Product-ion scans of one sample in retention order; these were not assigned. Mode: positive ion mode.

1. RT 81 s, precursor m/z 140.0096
m/z 90.9437 | 83 / 97.9943 | 168 / 98.0845 | 81 / 98.9518 | 77 / 106.9062 | 69 / 106.9996 | 411 / 108.0005 | 97 / 109.0115 | 74 / 111.0737 | 69 / 111.9529 | 77 / 116.0052 | 999 / 116.9673 | 87 / 117.0004 | 203 / 117.9974 | 80 / 120.0003 | 80 / 121.9706 | 64 / 125.0096 | 113 / 126.0135 | 71 / 128.0093 | 60 / 132.0147 | 52 / 140.0105 | 56

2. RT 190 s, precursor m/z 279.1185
m/z 97.0641 | 90 / 103.9634 | 136 / 113.0570 | 101 / 147.0867 | 103 / 167.0505 | 118 / 168.9906 | 112 / 200.0888 | 123 / 203.1081 | 166 / 208.9491 | 105 / 212.0736 | 86 / 218.1276 | 103 / 229.9447 | 90 / 231.0749 | 86 / 236.9480 | 90 / 239.0328 | 93 / 241.1608 | 92 / 248.1384 | 108 / 254.0651 | 99 / 277.1075 | 88 / 277.1440 | 157 / 277.1773 | 142 / 279.1195 | 999

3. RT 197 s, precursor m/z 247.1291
m/z 123.0103 | 57 / 130.0735 | 60 / 143.0889 | 67 / 146.0636 | 57 / 152.0434 | 60 / 153.0266 | 72 / 155.1068 | 67 / 162.9764 | 80 / 169.0829 | 67 / 170.0271 | 68 / 186.0857 | 60 / 201.1714 | 67 / 203.1022 | 186 / 204.1043 | 156 / 209.1217 | 57 / 215.1037 | 93 / 217.0993 | 60 / 222.1123 | 67 / 224.9419 | 61 / 240.1111 | 68 / 245.1525 | 149 / 247.1304 | 999

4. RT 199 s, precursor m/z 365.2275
m/z 91.0652 | 61 / 157.1036 | 63 / 168.9905 | 64 / 177.0906 | 74 / 183.1191 | 57 / 187.9555 | 71 / 195.1002 | 70 / 207.0974 | 64 / 226.9214 | 84 / 230.9296 | 59 / 245.1831 | 75 / 255.0507 | 59 / 263.1367 | 67 / 264.0188 | 57 / 265.1066 | 59 / 329.0945 | 61 / 334.1725 | 63 / 342.8880 | 66 / 363.1755 | 112 / 363.2126 | 172 / 363.2836 | 61 / 365.2302 | 999

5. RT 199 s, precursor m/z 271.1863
m/z 111.0785 | 60 / 135.9287 | 82 / 158.9977 | 64 / 165.1292 | 85 / 177.0218 | 66 / 181.1127 | 63 / 184.1035 | 86 / 194.0094 | 61 / 195.0698 | 71 / 195.1338 | 68 / 196.0997 | 86 / 196.9703 | 77 / 201.0909 | 115 / 207.1003 | 72 / 209.1101 | 64 / 215.1454 | 74 / 230.9568 | 75 / 241.0804 | 66 / 269.1108 | 71 / 269.1827 | 93 / 269.2186 | 74 / 271.1882 | 999

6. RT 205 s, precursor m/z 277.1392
m/z 45.8994 | 79 / 110.9799 | 64 / 112.1172 | 66 / 125.0986 | 58 / 140.1118 | 72 / 149.0202 | 59 / 155.0770 | 57 / 178.0747 | 63 / 197.0988 | 58 / 198.9264 | 58 / 203.1105 | 56 / 205.1230 | 64 / 216.9387 | 78 / 229.0130 | 69 / 229.1215 | 65 / 236.9449 | 57 / 241.2072 | 71 / 257.1163 | 76 / 259.1674 | 59 / 268.0345 | 85 / 275.1578 | 103 / 277.1409 | 999

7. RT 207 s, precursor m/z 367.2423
m/z 97.0679 | 64 / 113.0652 | 91 / 129.0674 | 69 / 177.0665 | 79 / 180.0651 | 85 / 204.0750 | 72 / 207.0983 | 66 / 231.0865 | 80 / 235.1342 | 67 / 237.1406 | 73 / 250.8719 | 63 / 263.2105 | 69 / 291.1472 | 73 / 299.2361 | 82 / 303.1913 | 69 / 309.7698 | 88 / 318.1453 | 76 / 327.8820 | 91 / 331.1880 | 83 / 365.1893 | 108 / 365.2271 | 158 / 367.2447 | 999

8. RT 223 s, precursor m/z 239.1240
m/z 113.0634 | 39 / 153.0900 | 69 / 155.0076 | 41 / 158.8799 | 38 / 160.0713 | 41 / 162.9728 | 143 / 165.1267 | 42 / 173.1034 | 36 / 180.9842 | 55 / 186.0694 | 37 / 191.0572 | 36 / 191.1012 | 36 / 197.1213 | 41 / 200.1423 | 38 / 205.0375 | 34 / 205.0917 | 42 / 208.0295 | 36 / 209.0593 | 172 / 210.0638 | 69 / 215.0354 | 36 / 218.9751 | 37 / 239.1261 | 999

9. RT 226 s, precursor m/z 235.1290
m/z 119.0817 | 64 / 150.0470 | 64 / 152.9500 | 64 / 163.1069 | 87 / 173.1344 | 67 / 176.9844 | 65 / 177.0876 | 65 / 181.0641 | 70 / 190.0828 | 90 / 190.1335 | 64 / 191.1448 | 81 / 193.0786 | 62 / 193.1146 | 83 / 198.1084 | 74 / 204.9715 | 71 / 211.0772 | 89 / 216.1581 | 87 / 218.0831 | 80 / 219.9594 | 102 / 223.0192 | 71 / 233.1170 | 67 / 235.1305 | 999

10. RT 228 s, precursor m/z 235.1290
m/z 109.0986 | 41 / 119.1448 | 51 / 135.0521 | 74 / 149.1318 | 50 / 152.9476 | 48 / 156.9811 | 47 / 159.0879 | 46 / 161.0925 | 45 / 164.0769 | 58 / 185.0848 | 51 / 188.0918 | 61 / 189.1058 | 47 / 192.1066 | 44 / 194.9473 | 43 / 196.0939 | 44 / 201.1092 | 43 / 210.1155 | 43 / 213.1064 | 42 / 217.0263 | 51 / 219.0719 | 43 / 233.1131 | 77 / 235.1304 | 999

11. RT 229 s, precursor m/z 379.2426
m/z 123.0434 | 43 / 138.0555 | 43 / 138.0999 | 42 / 177.0935 | 42 / 192.1122 | 41 / 194.1674 | 54 / 219.1104 | 40 / 221.1865 | 42 / 258.0282 | 44 / 264.1190 | 46 / 275.2049 | 44 / 281.0734 | 40 / 281.2003 | 42 / 295.1568 | 47 / 322.0985 | 44 / 331.1087 | 48 / 332.9293 | 49 / 345.2053 | 45 / 377.1940 | 59 / 377.2294 | 94 / 377.2921 | 44 / 379.2449 | 999

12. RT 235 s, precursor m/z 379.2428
m/z 67.0804 | 44 / 142.1713 | 48 / 151.0730 | 42 / 177.0908 | 47 / 188.1002 | 39 / 239.1620 | 39 / 247.1418 | 41 / 254.1456 | 46 / 261.1709 | 47 / 263.1334 | 62 / 264.9834 | 43 / 265.9011 | 42 / 279.1537 | 45 / 289.1762 | 38 / 297.1881 | 42 / 307.1395 | 48 / 329.2097 | 38 / 345.2064 | 38 / 347.2338 | 46 / 360.1946 | 42 / 377.2300 | 712 / 379.2455 | 999

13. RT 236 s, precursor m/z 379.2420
m/z 143.0911 | 35 / 147.0392 | 37 / 177.0880 | 59 / 195.1002 | 35 / 209.1123 | 38 / 219.0808 | 45 / 233.1031 | 39 / 236.0814 | 37 / 237.0825 | 41 / 239.1310 | 59 / 247.1301 | 83 / 247.1759 | 37 / 265.1459 | 64 / 279.1581 | 39 / 310.9340 | 38 / 314.2277 | 35 / 339.3110 | 41 / 343.2195 | 35 / 345.2070 | 41 / 349.9521 | 40 / 377.2292 | 904 / 379.2453 | 999

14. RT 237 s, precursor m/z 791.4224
m/z 181.1232 | 82 / 342.0774 | 71 / 356.8891 | 86 / 365.2243 | 74 / 375.1809 | 99 / 375.2417 | 75 / 376.2457 | 71 / 377.1940 | 83 / 379.1971 | 71 / 379.2475 | 138 / 392.8560 | 75 / 399.1455 | 71 / 437.1917 | 999 / 438.1953 | 405 / 439.2092 | 80 / 454.1737 | 67 / 485.2666 | 77 / 535.7944 | 88 / 536.2368 | 72 / 583.8217 | 77 / 695.7958 | 75 / 722.7700 | 66

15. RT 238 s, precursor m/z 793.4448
m/z 105.0702 | 50 / 249.1223 | 46 / 315.1210 | 49 / 358.8885 | 45 / 377.2178 | 56 / 379.2437 | 160 / 380.2599 | 48 / 381.2386 | 64 / 382.1835 | 52 / 437.1923 | 999 / 437.3365 | 51 / 438.1975 | 256 / 439.2025 | 154 / 445.2386 | 46 / 454.2036 | 59 / 522.5128 | 45 / 572.7084 | 56 / 603.2168 | 54 / 622.7399 | 55 / 657.9623 | 46 / 661.2543 | 46 / 726.6763 | 50

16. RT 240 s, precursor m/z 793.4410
m/z 151.0731 | 67 / 303.1262 | 73 / 307.1278 | 80 / 375.2085 | 52 / 376.2344 | 57 / 377.1868 | 60 / 378.1948 | 57 / 379.2417 | 105 / 381.2042 | 50 / 436.8253 | 67 / 437.1936 | 999 / 438.1980 | 440 / 439.2110 | 95 / 440.1996 | 73 / 453.1825 | 95 / 499.7505 | 59 / 596.9088 | 52 / 639.1436 | 60 / 653.0815 | 62 / 669.2122 | 63 / 671.1392 | 95 / 773.4576 | 56

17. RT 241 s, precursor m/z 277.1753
m/z 121.0251 | 73 / 135.0854 | 75 / 135.1248 | 68 / 162.9447 | 71 / 188.0228 | 62 / 200.0974 | 68 / 201.1263 | 66 / 202.1239 | 69 / 205.0547 | 64 / 229.0794 | 70 / 234.9530 | 71 / 235.1355 | 63 / 236.0818 | 70 / 245.1116 | 70 / 247.1355 | 74 / 248.9468 | 66 / 252.9637 | 60 / 259.0621 | 73 / 259.1390 | 101 / 275.1578 | 69 / 275.2016 | 62 / 277.1784 | 999

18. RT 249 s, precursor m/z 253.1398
m/z 109.0655 | 57 / 135.0067 | 52 / 156.9763 | 46 / 173.1033 | 68 / 184.0818 | 47 / 186.1263 | 49 / 193.1177 | 103 / 196.0997 | 62 / 204.0781 | 46 / 208.0753 | 78 / 209.1821 | 47 / 211.0937 | 79 / 212.0011 | 60 / 213.0950 | 69 / 228.9015 | 52 / 233.1486 | 46 / 234.9332 | 49 / 235.2536 | 61 / 239.0973 | 49 / 251.1092 | 99 / 251.1630 | 118 / 253.1409 | 999

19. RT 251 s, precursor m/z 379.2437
m/z 149.0906 | 74 / 202.1492 | 57 / 209.1111 | 77 / 212.0967 | 62 / 239.1250 | 64 / 263.1271 | 77 / 265.1436 | 90 / 269.1533 | 59 / 282.9318 | 65 / 299.1608 | 79 / 308.9195 | 60 / 310.8641 | 60 / 317.0037 | 60 / 325.0594 | 60 / 328.9258 | 61 / 331.1465 | 161 / 358.1125 | 60 / 368.8777 | 61 / 376.2408 | 59 / 377.1982 | 191 / 377.2319 | 224 / 379.2447 | 999

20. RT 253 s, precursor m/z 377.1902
m/z 177.0935 | 198 / 183.1220 | 198 / 199.0206 | 205 / 200.1537 | 170 / 210.1594 | 170 / 230.0959 | 170 / 252.9480 | 163 / 271.1066 | 166 / 280.9037 | 173 / 291.1832 | 205 / 296.2114 | 194 / 323.1787 | 215 / 331.1516 | 749 / 332.1571 | 357 / 333.1548 | 191 / 338.0079 | 163 / 341.1401 | 267 / 344.2055 | 198 / 346.1617 | 180 / 359.1852 | 250 / 375.2111 | 767 / 377.1908 | 999

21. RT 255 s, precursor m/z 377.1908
m/z 147.1166 | 171 / 171.0278 | 161 / 174.0657 | 164 / 198.9446 | 168 / 234.1682 | 164 / 237.1380 | 171 / 238.9159 | 164 / 263.1732 | 178 / 267.1731 | 164 / 275.1588 | 174 / 289.1526 | 164 / 293.2043 | 164 / 298.9235 | 205 / 302.1534 | 268 / 311.1833 | 164 / 331.1485 | 999 / 332.1570 | 258 / 333.1822 | 194 / 334.1581 | 275 / 360.2212 | 275 / 375.2123 | 365 / 377.1924 | 466

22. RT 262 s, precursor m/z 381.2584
m/z 127.0740 | 76 / 133.0571 | 76 / 148.1272 | 68 / 153.0386 | 107 / 167.0656 | 89 / 180.1093 | 71 / 203.1037 | 76 / 221.1165 | 82 / 222.1107 | 77 / 228.1640 | 82 / 229.0427 | 73 / 240.8760 | 74 / 261.1447 | 74 / 263.1298 | 67 / 279.1011 | 82 / 297.1465 | 80 / 309.1451 | 70 / 346.8535 | 71 / 369.0491 | 76 / 379.2003 | 174 / 379.2463 | 860 / 381.2603 | 999

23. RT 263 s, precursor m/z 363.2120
m/z 140.1398 | 91 / 158.9649 | 88 / 190.0934 | 91 / 199.0060 | 78 / 205.0827 | 88 / 209.1202 | 137 / 219.1367 | 84 / 245.1484 | 78 / 270.9158 | 87 / 276.1595 | 123 / 289.1763 | 111 / 305.1630 | 105 / 317.1716 | 305 / 317.8761 | 91 / 318.1738 | 148 / 325.1487 | 97 / 329.3577 | 81 / 333.1359 | 81 / 346.1993 | 108 / 361.1989 | 408 / 361.2422 | 132 / 363.2112 | 999

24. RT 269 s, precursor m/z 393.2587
m/z 157.1013 | 41 / 177.0935 | 42 / 181.7939 | 42 / 194.0762 | 41 / 204.1779 | 50 / 209.0672 | 51 / 261.2260 | 61 / 269.0786 | 45 / 271.1295 | 41 / 275.1360 | 42 / 279.1601 | 89 / 292.1525 | 42 / 307.2396 | 41 / 316.1259 | 42 / 320.2407 | 41 / 331.8811 | 46 / 335.2727 | 52 / 336.8891 | 42 / 342.8995 | 53 / 349.1556 | 42 / 391.2430 | 242 / 393.2607 | 999

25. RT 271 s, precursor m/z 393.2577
m/z 149.0255 | 49 / 227.0681 | 47 / 248.1438 | 115 / 252.1187 | 49 / 260.1841 | 50 / 267.7573 | 60 / 277.1443 | 46 / 297.8985 | 58 / 306.0330 | 53 / 310.8884 | 49 / 313.1824 | 47 / 315.1916 | 51 / 333.1578 | 50 / 335.0933 | 52 / 343.1863 | 49 / 349.2412 | 58 / 350.6598 | 53 / 354.9253 | 48 / 371.9226 | 46 / 390.3549 | 53 / 391.2414 | 282 / 393.2614 | 999

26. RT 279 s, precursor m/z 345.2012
m/z 137.1030 | 67 / 153.0856 | 64 / 208.1470 | 56 / 214.0140 | 58 / 217.8983 | 67 / 222.8591 | 59 / 248.0962 | 50 / 261.1465 | 150 / 262.1592 | 56 / 264.1028 | 54 / 269.1434 | 67 / 278.1844 | 69 / 284.1281 | 54 / 313.1773 | 53 / 314.0092 | 63 / 320.8887 | 48 / 326.3309 | 48 / 341.2387 | 56 / 342.2101 | 56 / 343.1312 | 64 / 343.1784 | 97 / 345.2039 | 999

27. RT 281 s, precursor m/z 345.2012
m/z 72.0955 | 34 / 118.0719 | 38 / 135.9680 | 31 / 141.0674 | 33 / 144.0856 | 33 / 147.0513 | 31 / 191.1258 | 32 / 261.1490 | 32 / 264.1513 | 31 / 266.0243 | 35 / 271.2011 | 34 / 281.9516 | 41 / 282.9149 | 38 / 301.1641 | 31 / 305.2015 | 35 / 310.8885 | 31 / 315.0645 | 35 / 315.1965 | 38 / 341.8713 | 47 / 343.1348 | 33 / 343.2206 | 60 / 345.2046 | 999

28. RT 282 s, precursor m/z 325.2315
m/z 113.0615 | 247 / 135.0803 | 74 / 147.0757 | 100 / 159.1148 | 72 / 161.0347 | 72 / 161.0903 | 84 / 167.0840 | 127 / 191.9359 | 77 / 197.1353 | 78 / 215.2039 | 75 / 222.1600 | 81 / 238.1537 | 82 / 238.8545 | 82 / 241.1115 | 74 / 257.1997 | 88 / 273.1884 | 155 / 285.2831 | 78 / 291.1961 | 174 / 293.2181 | 77 / 305.2068 | 111 / 323.2163 | 104 / 325.2351 | 999

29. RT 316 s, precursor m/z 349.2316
m/z 165.0912 | 66 / 191.0657 | 77 / 200.0835 | 71 / 205.0834 | 79 / 211.0347 | 71 / 211.0578 | 85 / 219.1345 | 68 / 227.8883 | 71 / 231.1388 | 71 / 235.1350 | 113 / 243.0937 | 93 / 251.1875 | 68 / 270.9102 | 74 / 285.1732 | 82 / 290.9088 | 88 / 326.1627 | 99 / 329.1461 | 71 / 329.9261 | 83 / 347.1757 | 82 / 347.2224 | 145 / 347.2496 | 171 / 349.2343 | 999

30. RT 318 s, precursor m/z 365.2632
m/z 110.0344 | 106 / 125.1032 | 97 / 138.0624 | 164 / 182.9255 | 95 / 208.1549 | 121 / 221.1115 | 105 / 277.1319 | 99 / 278.2238 | 226 / 279.2235 | 127 / 279.2550 | 118 / 287.2034 | 190 / 297.1474 | 134 / 308.0461 | 112 / 319.1873 | 97 / 333.2370 | 144 / 337.9111 | 112 / 347.2571 | 106 / 349.2347 | 121 / 349.2979 | 110 / 363.1717 | 114 / 363.2154 | 517 / 365.2654 | 999

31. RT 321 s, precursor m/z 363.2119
m/z 161.0876 | 65 / 174.0683 | 77 / 189.1225 | 127 / 190.1036 | 68 / 223.9867 | 64 / 233.1154 | 76 / 251.1989 | 63 / 274.1856 | 64 / 277.1457 | 75 / 278.2160 | 141 / 279.2208 | 68 / 282.9050 | 69 / 283.2265 | 80 / 314.1609 | 65 / 315.1609 | 111 / 326.2483 | 67 / 332.1490 | 71 / 345.2064 | 103 / 347.2539 | 63 / 350.3918 | 75 / 361.1988 | 305 / 363.2140 | 999

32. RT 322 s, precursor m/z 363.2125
m/z 119.0863 | 44 / 120.0548 | 44 / 138.0392 | 43 / 158.9676 | 44 / 160.0510 | 45 / 203.2061 | 44 / 247.1692 | 44 / 267.1098 | 44 / 285.1794 | 43 / 300.1359 | 45 / 305.8801 | 46 / 315.1578 | 164 / 316.1596 | 63 / 321.1894 | 44 / 322.1700 | 42 / 329.8858 | 56 / 338.9192 | 55 / 341.9047 | 42 / 360.2248 | 59 / 361.1980 | 271 / 361.2360 | 213 / 363.2137 | 999

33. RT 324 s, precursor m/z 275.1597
m/z 129.0734 | 121 / 141.0698 | 111 / 147.0417 | 45 / 149.0152 | 48 / 154.0697 | 44 / 170.9730 | 44 / 182.0782 | 46 / 198.9393 | 55 / 198.9615 | 48 / 201.1250 | 75 / 213.0078 | 41 / 216.9367 | 55 / 223.0701 | 48 / 224.1683 | 45 / 231.1715 | 42 / 242.9939 | 57 / 243.1242 | 50 / 254.0535 | 44 / 270.8767 | 47 / 273.1838 | 73 / 273.2306 | 50 / 275.1624 | 999

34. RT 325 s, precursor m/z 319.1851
m/z 111.0436 | 53 / 149.1343 | 55 / 163.0843 | 64 / 190.0953 | 58 / 197.1210 | 57 / 209.8705 | 51 / 219.9774 | 52 / 221.0769 | 61 / 229.0972 | 57 / 244.9368 | 70 / 259.1817 | 63 / 260.0494 | 52 / 273.1812 | 85 / 280.9165 | 53 / 281.9315 | 52 / 285.1859 | 54 / 286.1076 | 67 / 287.1218 | 55 / 290.1889 | 63 / 316.1960 | 53 / 317.1720 | 337 / 319.1876 | 999

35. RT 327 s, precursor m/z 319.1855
m/z 136.1237 | 74 / 160.9462 | 61 / 167.0325 | 58 / 193.1648 | 57 / 217.1147 | 62 / 233.1520 | 74 / 239.1221 | 62 / 246.9222 | 60 / 248.1278 | 60 / 259.1742 | 58 / 261.9017 | 72 / 274.1956 | 116 / 279.1050 | 67 / 285.1895 | 90 / 286.6839 | 61 / 289.1756 | 118 / 293.2107 | 57 / 301.9905 | 75 / 303.1397 | 61 / 317.1243 | 95 / 317.1680 | 293 / 319.1874 | 999

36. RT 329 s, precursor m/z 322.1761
m/z 107.0483 | 95 / 135.0816 | 90 / 137.0612 | 75 / 147.0322 | 87 / 149.1394 | 105 / 153.0538 | 75 / 157.1261 | 82 / 176.9557 | 80 / 242.2749 | 105 / 249.1886 | 113 / 270.9262 | 88 / 273.1881 | 77 / 276.9016 | 90 / 278.9023 | 95 / 284.9275 | 97 / 290.9061 | 77 / 292.1863 | 77 / 298.2460 | 82 / 305.2228 | 80 / 305.2610 | 78 / 320.1913 | 167 / 322.1789 | 999

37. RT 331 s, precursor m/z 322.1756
m/z 137.0986 | 86 / 155.1591 | 69 / 160.9238 | 72 / 161.0980 | 83 / 163.0364 | 91 / 170.1053 | 63 / 173.0931 | 91 / 177.1281 | 66 / 199.1443 | 85 / 214.1223 | 66 / 226.0831 | 80 / 253.1508 | 65 / 254.1112 | 63 / 277.2564 | 63 / 279.1752 | 83 / 289.1776 | 83 / 291.1940 | 120 / 314.3450 | 79 / 320.1983 | 91 / 320.2622 | 71 / 320.2907 | 66 / 322.1791 | 999

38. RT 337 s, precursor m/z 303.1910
m/z 89.0140 | 71 / 107.0316 | 60 / 107.9595 | 67 / 114.0578 | 73 / 121.1627 | 70 / 125.1005 | 80 / 146.0993 | 66 / 169.0549 | 71 / 204.0492 | 73 / 211.1437 | 64 / 227.1189 | 69 / 240.9161 | 64 / 248.1115 | 62 / 257.9669 | 64 / 265.1093 | 74 / 265.2486 | 76 / 276.1627 | 63 / 281.1396 | 81 / 281.9378 | 84 / 285.2426 | 67 / 300.0835 | 77 / 303.1931 | 999

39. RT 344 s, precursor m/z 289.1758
m/z 135.8845 | 24 / 146.1212 | 29 / 150.1008 | 28 / 155.1041 | 28 / 162.9801 | 32 / 165.1649 | 25 / 209.1733 | 26 / 214.9147 | 24 / 230.1618 | 30 / 233.1913 | 32 / 246.9364 | 37 / 249.1726 | 29 / 256.2918 | 28 / 261.0486 | 24 / 263.0946 | 28 / 274.0504 | 28 / 274.2217 | 24 / 276.0970 | 24 / 277.1629 | 28 / 287.1691 | 28 / 287.2382 | 24 / 289.1775 | 999

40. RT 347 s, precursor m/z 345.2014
m/z 107.1098 | 83 / 109.9399 | 122 / 121.1013 | 92 / 135.0502 | 73 / 156.1342 | 97 / 163.1119 | 73 / 181.0854 | 71 / 193.0453 | 83 / 221.0823 | 99 / 229.1208 | 82 / 264.8952 | 89 / 267.1872 | 92 / 277.1225 | 76 / 278.9046 | 75 / 306.0951 | 90 / 311.0984 | 78 / 313.2154 | 75 / 320.9140 | 83 / 322.0905 | 73 / 327.1936 | 73 / 343.1860 | 175 / 345.2026 | 999

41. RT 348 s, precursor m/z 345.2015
m/z 120.0830 | 52 / 121.0621 | 41 / 123.1227 | 51 / 155.0842 | 41 / 176.1117 | 44 / 177.0851 | 44 / 229.1542 | 54 / 232.1346 | 53 / 247.1282 | 48 / 248.1994 | 54 / 257.1238 | 42 / 259.1192 | 43 / 265.2196 | 40 / 268.9015 | 58 / 271.0763 | 44 / 272.9277 | 58 / 275.1946 | 45 / 304.1139 | 47 / 332.0615 | 60 / 343.1935 | 103 / 343.2293 | 63 / 345.2018 | 999

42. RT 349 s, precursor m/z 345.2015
m/z 107.0873 | 33 / 133.0641 | 29 / 177.1302 | 32 / 186.0474 | 29 / 199.0679 | 34 / 223.1146 | 30 / 231.1956 | 28 / 242.0081 | 31 / 253.1913 | 28 / 285.1791 | 34 / 297.0746 | 28 / 301.1848 | 32 / 312.1144 | 32 / 312.2164 | 26 / 313.2160 | 30 / 315.1599 | 26 / 320.1189 | 26 / 324.1914 | 32 / 343.1494 | 32 / 343.1870 | 27 / 343.2155 | 44 / 345.2029 | 999

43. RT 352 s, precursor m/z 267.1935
m/z 109.0639 | 144 / 119.0883 | 187 / 122.0979 | 86 / 133.1016 | 147 / 135.0805 | 149 / 143.0791 | 162 / 149.1372 | 101 / 153.0893 | 96 / 159.1179 | 89 / 161.1303 | 93 / 165.0881 | 104 / 166.1100 | 88 / 189.1657 | 106 / 199.1474 | 200 / 200.1595 | 116 / 205.0457 | 88 / 207.1741 | 139 / 213.0541 | 88 / 235.1687 | 999 / 236.1696 | 124 / 265.2183 | 88 / 267.1952 | 114

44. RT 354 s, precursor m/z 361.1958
m/z 163.0764 | 50 / 167.1069 | 74 / 175.0700 | 59 / 203.0983 | 50 / 205.0087 | 51 / 209.1099 | 104 / 221.1241 | 89 / 223.1294 | 54 / 225.1348 | 81 / 249.1546 | 74 / 263.1816 | 63 / 265.1373 | 102 / 275.1650 | 53 / 277.1727 | 65 / 319.9514 | 55 / 321.1559 | 50 / 340.9224 | 70 / 341.2018 | 57 / 344.0385 | 59 / 346.2090 | 61 / 359.1833 | 93 / 361.1982 | 999

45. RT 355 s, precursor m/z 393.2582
m/z 101.0033 | 85 / 152.1215 | 82 / 157.1032 | 103 / 181.1203 | 74 / 203.0611 | 76 / 206.0871 | 74 / 209.0723 | 71 / 243.1393 | 74 / 296.1478 | 77 / 297.1826 | 140 / 313.1768 | 105 / 313.2473 | 77 / 314.1744 | 106 / 322.7305 | 98 / 351.1628 | 71 / 364.7334 | 82 / 366.8957 | 74 / 374.2117 | 72 / 378.3987 | 72 / 391.1611 | 103 / 391.2085 | 84 / 393.2595 | 999

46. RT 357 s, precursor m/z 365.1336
m/z 135.0551 | 16 / 151.0753 | 17 / 162.0666 | 17 / 179.1038 | 19 / 180.1131 | 18 / 194.1229 | 16 / 205.0857 | 17 / 208.1445 | 28 / 221.1153 | 24 / 235.1320 | 24 / 243.0983 | 29 / 243.1210 | 18 / 247.1301 | 46 / 265.1411 | 205 / 266.1446 | 48 / 322.1733 | 17 / 334.0376 | 16 / 335.1298 | 16 / 343.2379 | 16 / 362.1962 | 30 / 363.2135 | 221 / 365.1368 | 999

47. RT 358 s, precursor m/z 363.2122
m/z 109.0302 | 38 / 149.0555 | 41 / 179.0687 | 47 / 180.1134 | 51 / 191.1027 | 39 / 192.1122 | 58 / 208.1424 | 60 / 209.1146 | 39 / 221.1166 | 85 / 229.1274 | 34 / 235.1270 | 110 / 236.1323 | 61 / 247.1306 | 117 / 263.1261 | 48 / 264.1299 | 39 / 265.1413 | 999 / 266.1443 | 146 / 279.1953 | 63 / 297.1909 | 37 / 361.1434 | 43 / 361.1967 | 283 / 363.2137 | 988

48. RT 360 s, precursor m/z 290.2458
m/z 59.0335 | 80 / 92.0596 | 100 / 93.0688 | 68 / 121.1026 | 154 / 135.1171 | 154 / 149.1323 | 86 / 151.1052 | 78 / 156.1411 | 81 / 158.1184 | 73 / 163.1026 | 80 / 175.1523 | 92 / 176.1521 | 72 / 177.1627 | 200 / 181.0488 | 83 / 210.0904 | 78 / 217.0565 | 81 / 218.1222 | 83 / 221.1634 | 80 / 234.1626 | 97 / 249.9028 | 78 / 288.1962 | 103 / 290.2499 | 999

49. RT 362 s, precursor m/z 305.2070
m/z 119.0886 | 87 / 123.1165 | 86 / 135.0786 | 86 / 154.0849 | 126 / 161.1384 | 93 / 173.0590 | 112 / 173.1350 | 89 / 186.0832 | 91 / 213.1680 | 95 / 224.0228 | 91 / 237.1229 | 86 / 243.0533 | 106 / 244.1226 | 126 / 246.7723 | 102 / 260.9269 | 154 / 282.9289 | 95 / 287.1933 | 93 / 295.0890 | 99 / 296.1601 | 102 / 299.0546 | 100 / 303.1857 | 149 / 305.2112 | 999

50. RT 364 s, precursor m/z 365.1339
m/z 105.0786 | 18 / 137.0635 | 19 / 139.0748 | 16 / 180.1098 | 17 / 243.1060 | 19 / 247.1342 | 20 / 263.1208 | 16 / 265.1412 | 89 / 266.1450 | 32 / 300.8793 | 16 / 302.1601 | 16 / 307.2240 | 21 / 313.1883 | 16 / 315.2290 | 21 / 317.2025 | 26 / 319.2013 | 20 / 324.8660 | 15 / 349.1689 | 36 / 362.2050 | 51 / 363.2141 | 101 / 363.2511 | 114 / 365.1361 | 999

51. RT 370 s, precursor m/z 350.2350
m/z 163.1149 | 563 / 219.1665 | 500 / 227.1434 | 653 / 230.1168 | 500 / 245.1583 | 500 / 256.8850 | 563 / 259.8795 | 538 / 265.1463 | 538 / 301.2197 | 538 / 309.2346 | 653 / 311.1942 | 653 / 319.0803 | 653 / 335.2906 | 500 / 341.3162 | 640 / 347.2164 | 973 / 348.2129 | 384 / 348.3013 | 577 / 350.2329 | 999

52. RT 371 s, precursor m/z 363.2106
m/z 100.9876 | 183 / 108.9388 | 159 / 113.0485 | 159 / 131.0834 | 171 / 136.9447 | 168 / 158.9677 | 219 / 171.1189 | 183 / 185.0825 | 183 / 231.1172 | 162 / 235.1305 | 300 / 243.1058 | 168 / 248.1340 | 225 / 264.1237 | 240 / 264.1483 | 159 / 265.1382 | 240 / 279.1848 | 156 / 281.1366 | 255 / 300.8822 | 180 / 331.4023 | 159 / 361.1996 | 999 / 361.2314 | 432 / 363.2130 | 390

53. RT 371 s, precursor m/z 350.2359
m/z 122.9640 | 213 / 129.0722 | 284 / 135.0784 | 273 / 174.9650 | 240 / 188.1003 | 311 / 198.9362 | 218 / 231.1505 | 262 / 235.0981 | 207 / 242.9196 | 229 / 247.0848 | 207 / 265.1197 | 229 / 267.9238 | 207 / 275.1357 | 207 / 292.0570 | 262 / 293.1650 | 295 / 308.1960 | 229 / 329.2825 | 229 / 331.3009 | 202 / 343.1978 | 240 / 348.2334 | 273 / 348.3087 | 322 / 350.2359 | 999

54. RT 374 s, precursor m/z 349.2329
m/z 110.0343 | 32 / 117.0642 | 28 / 142.0866 | 31 / 165.0731 | 28 / 177.1253 | 29 / 179.1441 | 27 / 186.9257 | 28 / 187.1489 | 35 / 198.0978 | 27 / 211.1010 | 29 / 224.1329 | 34 / 235.1288 | 59 / 237.1810 | 28 / 273.1750 | 44 / 302.8768 | 39 / 305.8978 | 28 / 337.9858 | 29 / 346.2986 | 31 / 347.1838 | 59 / 347.2150 | 127 / 347.2536 | 47 / 349.2339 | 999

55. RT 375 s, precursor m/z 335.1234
m/z 119.0929 | 110 / 122.0543 | 71 / 149.0957 | 82 / 151.0927 | 98 / 158.1132 | 84 / 185.1232 | 74 / 193.1262 | 76 / 201.1518 | 90 / 209.1161 | 74 / 220.9353 | 77 / 221.2075 | 73 / 223.1299 | 76 / 234.1526 | 76 / 273.1553 | 87 / 276.9050 | 73 / 292.1695 | 94 / 295.2564 | 84 / 301.2123 | 138 / 305.2168 | 149 / 333.2014 | 130 / 333.2413 | 190 / 335.1262 | 999

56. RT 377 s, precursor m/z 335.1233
m/z 129.0632 | 47 / 131.0835 | 56 / 140.1449 | 42 / 146.9406 | 46 / 149.0932 | 55 / 157.0239 | 48 / 161.0928 | 53 / 179.1308 | 46 / 209.1564 | 52 / 220.9323 | 39 / 255.1114 | 40 / 258.2939 | 51 / 274.2354 | 55 / 275.1986 | 40 / 296.1653 | 43 / 301.2130 | 74 / 314.1895 | 51 / 316.1895 | 42 / 322.1883 | 48 / 333.2043 | 148 / 333.2748 | 53 / 335.1259 | 999

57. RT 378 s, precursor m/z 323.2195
m/z 125.0974 | 102 / 133.0758 | 56 / 143.0771 | 53 / 153.0896 | 57 / 157.1312 | 62 / 162.1049 | 86 / 175.1125 | 85 / 177.1597 | 59 / 199.1413 | 55 / 223.1317 | 210 / 224.1389 | 57 / 233.1583 | 65 / 237.1433 | 67 / 263.2001 | 89 / 277.0805 | 55 / 279.7340 | 60 / 284.9276 | 57 / 291.1956 | 999 / 292.2002 | 239 / 305.2053 | 145 / 321.2073 | 70 / 323.2207 | 72

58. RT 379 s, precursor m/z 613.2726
m/z 133.0298 | 61 / 137.1031 | 57 / 193.1196 | 51 / 226.9215 | 50 / 232.1108 | 52 / 235.0889 | 50 / 261.9694 | 49 / 277.1433 | 51 / 277.1698 | 45 / 289.1767 | 55 / 290.1841 | 45 / 291.1864 | 45 / 301.1411 | 305 / 302.1500 | 46 / 325.0704 | 52 / 334.2054 | 78 / 335.1272 | 999 / 336.1254 | 444 / 337.1378 | 54 / 342.1625 | 47 / 345.2117 | 151 / 610.4445 | 47

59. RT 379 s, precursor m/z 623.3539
m/z 301.1394 | 197 / 302.1407 | 58 / 345.2031 | 999 / 346.2057 | 198 / 347.2130 | 79 / 347.2509 | 24

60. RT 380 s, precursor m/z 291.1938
m/z 97.9306 | 73 / 107.0851 | 60 / 119.0839 | 86 / 130.0732 | 58 / 133.0678 | 61 / 144.0926 | 82 / 151.1387 | 63 / 158.1127 | 79 / 159.1154 | 64 / 163.1164 | 72 / 171.1211 | 66 / 175.1068 | 66 / 200.1221 | 61 / 207.1314 | 66 / 212.9174 | 60 / 223.1291 | 98 / 237.1589 | 63 / 273.1826 | 104 / 273.2334 | 64 / 281.1096 | 61 / 289.1756 | 110 / 291.1956 | 999

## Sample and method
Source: Cyanobacteria
Instrument: maXis
Preparation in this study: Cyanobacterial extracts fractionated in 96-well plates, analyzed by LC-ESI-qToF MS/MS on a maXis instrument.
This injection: method: LC-ESI-qToF MS/MS, maXis
Data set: Cyanobacteria
